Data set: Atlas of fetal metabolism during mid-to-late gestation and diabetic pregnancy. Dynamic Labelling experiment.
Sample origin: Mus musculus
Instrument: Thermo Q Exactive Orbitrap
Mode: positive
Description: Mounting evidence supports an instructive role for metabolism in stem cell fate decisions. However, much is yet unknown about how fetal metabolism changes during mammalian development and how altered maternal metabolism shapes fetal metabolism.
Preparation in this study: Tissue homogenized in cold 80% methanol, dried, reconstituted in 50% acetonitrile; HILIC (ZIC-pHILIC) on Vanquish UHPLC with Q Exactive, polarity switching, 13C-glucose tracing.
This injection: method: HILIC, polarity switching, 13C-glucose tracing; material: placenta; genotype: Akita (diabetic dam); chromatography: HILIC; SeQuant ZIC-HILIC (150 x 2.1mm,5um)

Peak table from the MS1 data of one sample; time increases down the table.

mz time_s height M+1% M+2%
698.763 11 4.5e3 - -
206.066 15 2.3e3 - -
183.174 21 1.6e3 - -
152.107 25 2.0e3 - -
152.070 25 2.0e3 - -
212.080 28 3.8e3 - -
128.960 28 2.4e3 - -
306.906 28 2.1e3 - -
166.086 28 1.7e3 - -
137.071 28 1.6e3 - -
102.091 32 2.6e4 - -
200.183 32 1.8e3 - -
258.242 32 1.7e3 - -
650.757 39 2.6e3 - -
200.127 39 1.7e3 - -
182.117 39 1.7e3 - -
170.128 39 1.6e3 - -
112.108 42 3.5e4 7 -
482.821 42 2.4e3 - -
212.127 42 2.4e3 - -
76.040 42 1.8e3 - -
165.102 42 1.6e3 - -
292.875 49 3.3e4 - -
496.789 49 3.1e3 - -
440.828 49 2.8e3 - -
371.314 49 2.3e3 - -
252.996 49 2.0e3 - -
227.127 49 1.8e3 - -
197.117 49 1.6e3 - -
456.797 52 5.3e3 - -
458.794 52 3.7e3 - -
269.990 52 3.1e3 - -
506.799 52 2.7e3 - -
354.009 52 2.0e3 - -
564.758 52 1.9e3 - -
112.017 52 1.9e3 - -
309.982 52 1.9e3 - -
226.904 55 1.7e4 - -
408.792 55 2.6e3 - -
315.252 55 2.1e3 - -
101.116 55 2.1e3 - -
392.286 55 2.0e3 - -
133.086 55 1.9e3 - -
182.084 55 1.8e3 - -
286.859 59 6.1e3 - -
375.954 59 3.0e3 - -
112.130 59 2.3e3 - -
251.046 59 2.1e3 - -
138.091 59 2.0e3 - -
159.157 59 2.0e3 - -
390.826 62 6.2e3 - -
244.932 62 4.2e3 - -
498.786 62 2.1e3 - -
188.909 62 2.0e3 - -
261.159 62 1.9e3 - -
244.190 62 1.7e3 - -
112.207 62 1.6e3 - -
350.833 66 1.0e4 - -
284.862 66 9.3e3 - -
352.830 66 6.1e3 - -
244.870 66 3.4e3 - -
562.761 66 2.7e3 - -
148.034 66 2.5e3 - -
344.817 66 2.4e3 - -
253.179 66 2.4e3 - -
246.867 66 2.0e3 - -
434.332 66 2.0e3 - -
120.940 66 1.9e3 - -
459.972 66 1.9e3 - -
178.035 66 1.8e3 - -
450.781 66 1.7e3 - -
103.095 66 1.6e3 - -
80.948 69 1.6e4 - -
292.034 69 8.0e3 - -
140.959 69 5.1e3 - -
314.016 69 5.0e3 - -
392.822 69 4.2e3 - -
180.895 69 3.4e3 - -
304.825 69 2.5e3 - -
419.980 69 2.4e3 - -
308.849 69 2.3e3 - -
184.965 69 2.2e3 - -
258.242 69 1.9e3 - -
212.164 69 1.8e3 - -
311.313 69 1.5e3 - -
178.898 72 4.2e3 - -
294.031 72 3.2e3 - -
280.161 72 2.7e3 - -
410.789 72 2.0e3 - -
164.136 72 1.8e3 - -
227.138 72 1.7e3 - -
348.841 72 1.7e3 - -
88.076 76 7.5e4 - -
82.945 76 6.8e3 - -
388.195 76 2.0e3 - -
146.081 79 1.8e3 - -
209.128 79 1.8e3 - -
191.053 83 2.1e3 - -
169.088 83 1.9e3 - -
157.122 86 1.9e3 - -
383.216 93 4.2e4 - -
250.050 97 7.1e4 - -
193.094 97 6.8e4 - -
102.091 97 3.0e4 - -
127.112 112 7.0e4 - -
828.548 115 7.7e4 - -
647.456 118 7.9e4 - -
169.122 118 6.9e4 - -
313.142 118 6.3e4 - -
276.195 118 6.1e4 - -
170.096 118 4.5e4 - -
400.243 118 3.9e4 - -
183.101 118 3.7e4 - -
172.096 121 6.5e4 - -
135.101 121 6.1e4 - -
122.096 121 5.5e4 - -
186.112 121 5.2e4 - -
365.206 121 4.7e4 - -
313.174 121 4.0e4 - -
116.071 124 7.2e4 - -
158.081 124 5.6e4 - -
143.106 124 5.1e4 - -
174.148 124 3.6e4 - -
241.115 124 3.5e4 - -
126.091 124 3.5e4 - -
111.092 124 3.3e4 - -
173.080 124 2.4e4 - -
213.123 124 2.3e4 - -
193.094 127 6.1e4 - -
202.180 127 4.0e4 - -
141.113 127 3.5e4 - -
274.909 130 7.9e4 - -
233.091 130 5.2e4 15 -
168.946 130 4.6e4 - -
90.092 130 4.6e4 - -
146.060 130 3.6e4 - -
212.086 130 3.4e4 - -
212.032 130 3.3e4 - -
130.065 130 3.1e4 - -
292.875 130 3.0e4 - -
255.144 130 2.9e4 - -
186.123 130 2.6e4 - -
115.095 130 2.5e4 - -
187.126 130 1.1e4 - -
362.022 130 1.0e4 - -
217.118 130 9.0e3 - -
122.081 130 8.2e3 - -
226.904 133 1.5e4 - -
183.112 133 9.7e3 - -
294.872 133 9.2e3 - -
106.065 133 7.8e3 - -
177.054 133 6.9e3 - -
198.052 137 3.0e4 - -
292.034 137 1.2e4 - -
175.107 137 8.8e3 - -
139.050 137 6.9e3 - -
197.089 137 6.7e3 - -
197.153 137 4.1e3 - -
134.081 140 1.8e4 - -
204.032 140 9.8e3 - -
143.081 140 9.0e3 - -
226.179 140 6.5e3 - -
113.118 140 6.1e3 - -
206.089 140 6.0e3 - -
192.065 140 5.6e3 - -
324.091 140 5.3e3 - -
203.110 140 4.6e3 - -
117.102 140 4.5e3 - -
82.945 140 4.4e3 - -
94.065 140 4.3e3 - -
136.061 144 5.2e4 - -
183.073 144 1.5e4 - -
254.101 144 1.1e4 - -
213.084 144 8.8e3 - -
127.086 144 8.1e3 - -
101.079 144 6.0e3 - -
86.060 147 6.3e4 - -
144.982 147 5.1e4 - -
124.087 147 3.0e4 - -
169.060 147 1.7e4 - -
112.115 150 3.8e4 - -
146.980 150 2.2e4 - -
80.948 150 1.3e4 - -
244.932 150 8.1e3 - -
130.086 154 5.0e4 - -
125.070 154 3.0e4 - -
221.169 154 2.3e4 - -
161.092 154 1.6e4 - -
302.304 154 1.4e4 - -
79.041 154 1.1e4 - -
112.118 154 9.3e3 - -
415.210 154 6.9e3 - -
112.108 157 3.5e4 - -
127.050 157 3.2e4 - -
170.092 157 2.1e4 - -
113.118 157 9.2e3 - -
264.081 157 7.1e3 - -
369.022 157 5.9e3 - -
113.096 157 4.6e3 - -
175.047 160 4.9e4 - -
112.116 160 3.7e4 - -
119.060 160 2.9e4 - -
80.050 160 2.0e4 - -
96.045 160 1.3e4 - -
300.180 160 1.1e4 - -
108.044 160 9.1e3 - -
177.065 160 9.0e3 - -
105.045 160 5.6e3 - -
206.081 164 2.7e4 - -
123.040 164 2.1e4 - -
123.070 164 2.0e4 - -
114.119 164 1.6e4 - -
97.040 164 7.0e3 - -
327.007 164 6.5e3 - -
103.956 164 6.3e3 - -
180.101 164 6.2e3 - -
304.898 164 6.0e3 - -
89.079 164 5.6e3 - -
157.085 164 4.9e3 - -
370.232 164 4.5e3 - -
112.108 167 3.4e4 - -
220.132 167 1.6e4 - -
124.039 171 2.4e4 - -
147.076 171 1.6e4 - -
318.299 171 1.0e4 - -
169.058 171 8.9e3 - -
175.090 171 5.6e3 - -
114.128 171 5.5e3 - -
283.174 171 5.2e3 - -
173.136 171 5.1e3 - -
96.079 171 4.2e3 - -
168.065 174 6.2e4 9 -
150.054 174 4.4e4 - -
123.080 174 1.5e4 - -
254.116 174 1.4e4 - -
280.153 174 1.2e4 - -
254.101 174 7.2e3 - -
235.011 174 6.7e3 - -
226.089 174 6.5e3 - -
208.133 174 5.5e3 - -
242.112 174 4.5e3 - -
73.065 174 3.3e3 - -
88.022 177 7.4e4 - -
266.913 177 8.9e3 - -
290.195 177 8.0e3 - -
213.030 177 7.7e3 - -
175.107 177 7.6e3 - -
122.023 177 7.4e3 - -
167.106 177 6.3e3 - -
258.073 177 5.6e3 - -
217.117 177 5.6e3 - -
174.112 177 5.1e3 - -
115.050 177 4.9e3 - -
140.081 177 3.7e3 - -
142.086 181 7.8e4 9 -
132.065 181 5.7e4 8 -
90.055 181 5.2e4 - -
266.138 181 5.2e4 19 -
202.107 181 4.5e4 10 -
171.076 181 2.5e4 - -
192.086 181 2.2e4 - -
182.055 181 1.4e4 - -
109.032 181 1.3e4 - -
248.127 181 1.1e4 - -
246.113 181 9.0e3 - -
200.091 181 7.8e3 - -
178.053 181 7.4e3 - -
362.021 181 7.0e3 - -
143.039 181 5.2e3 - -
170.081 181 5.2e3 - -
88.040 181 4.1e3 - -
193.158 181 3.9e3 - -
103.087 181 3.8e3 - -
267.007 181 3.7e3 - -
244.153 184 4.7e4 13 -
154.061 184 2.4e4 - -
188.037 184 1.4e4 - -
215.047 184 6.4e3 - -
308.084 184 5.6e3 - -
182.048 184 5.5e3 - -
357.988 184 5.2e3 - -
324.090 184 5.1e3 - -
156.948 184 3.9e3 - -
242.157 184 3.3e3 - -
95.061 187 3.1e4 - -
162.997 187 2.0e4 - -
255.144 187 1.7e4 - -
305.084 187 1.5e4 - -
113.071 187 1.3e4 - -
206.117 187 1.3e4 - -
310.163 187 1.1e4 - -
204.086 187 9.0e3 - -
290.883 187 6.3e3 - -
273.044 187 5.8e3 - -
176.070 187 5.1e3 - -
156.065 187 4.9e3 - -
150.112 187 4.8e3 - -
445.162 187 4.4e3 - -
286.102 187 4.4e3 - -
236.167 187 3.6e3 - -
149.117 187 3.2e3 - -
151.061 191 8.1e4 6 -
319.164 191 2.6e4 - -
126.022 191 1.2e4 - -
146.081 191 1.2e4 - -
328.137 191 9.8e3 - -
288.179 191 9.7e3 - -
283.102 191 9.6e3 - -
377.144 191 7.2e3 - -
312.129 191 6.7e3 - -
234.982 191 6.3e3 - -
180.087 191 6.3e3 - -
245.094 191 5.1e3 - -
98.984 191 4.9e3 - -
256.058 191 4.3e3 - -
113.034 194 2.6e4 - -
631.800 194 1.6e4 - -
239.102 194 1.5e4 - -
211.996 194 8.8e3 - -
121.966 194 7.5e3 - -
214.063 194 6.4e3 - -
253.092 194 4.2e3 - -
232.165 194 3.9e3 - -
136.112 194 3.0e3 - -
156.998 197 1.7e4 - -
205.118 197 9.5e3 - -
227.028 197 6.9e3 - -
214.068 197 5.4e3 - -
238.070 197 3.3e3 - -
160.133 201 3.2e4 - -
320.167 201 5.2e3 - -
112.099 201 5.1e3 - -
209.059 201 3.5e3 - -
103.054 204 7.6e4 - -
131.049 204 2.2e4 - -
316.013 204 7.3e3 - -
356.005 204 6.7e3 - -
112.124 204 5.3e3 - -
290.085 204 4.9e3 - -
335.156 204 4.4e3 - -
365.126 204 4.3e3 - -
126.055 204 4.3e3 - -
120.065 207 2.3e4 - -
269.100 207 1.8e4 - -
257.112 207 8.2e3 - -
479.189 207 6.7e3 - -
295.157 207 6.2e3 - -
167.083 207 4.0e3 - -
155.081 207 3.0e3 - -
256.117 211 5.9e4 13 -
112.109 211 2.3e4 - -
246.144 211 1.8e4 - -
271.113 211 1.0e4 - -
252.053 211 1.0e4 - -
372.076 211 9.2e3 - -
214.143 211 7.8e3 - -
224.073 211 7.1e3 - -
229.117 211 6.6e3 - -
72.045 211 6.4e3 - -
258.107 211 5.7e3 - -
228.133 211 5.4e3 - -
278.968 211 4.6e3 - -
275.109 211 3.9e3 - -
274.164 213 3.8e4 - -
300.173 213 9.2e3 - -
316.135 213 8.8e3 - -
135.003 213 7.0e3 - -
346.221 213 6.1e3 - -
361.138 213 5.1e3 - -
191.163 213 4.3e3 - -
398.839 213 3.9e3 - -
208.096 213 3.7e3 - -
294.153 216 3.1e4 - -
328.095 216 9.3e3 - -
80.948 216 7.9e3 - -
232.128 216 6.6e3 - -
319.139 220 6.7e4 - -
112.108 220 3.3e4 - -
126.066 220 1.9e4 - -
276.143 220 1.3e4 - -
146.026 220 1.3e4 - -
139.042 220 1.0e4 - -
164.037 220 9.7e3 - -
140.959 220 7.2e3 - -
137.059 220 6.8e3 - -
215.138 220 6.7e3 - -
143.106 220 6.7e3 - -
330.058 220 6.0e3 - -
261.159 220 4.5e3 - -
117.091 220 4.4e3 - -
225.123 220 2.8e3 - -
150.112 223 4.5e4 - -
125.082 223 1.6e4 - -
74.060 223 1.5e4 - -
218.147 223 8.9e3 - -
176.091 223 7.6e3 - -
186.075 223 6.6e3 - -
302.158 223 5.6e3 - -
118.050 223 5.4e3 - -
162.013 223 5.2e3 - -
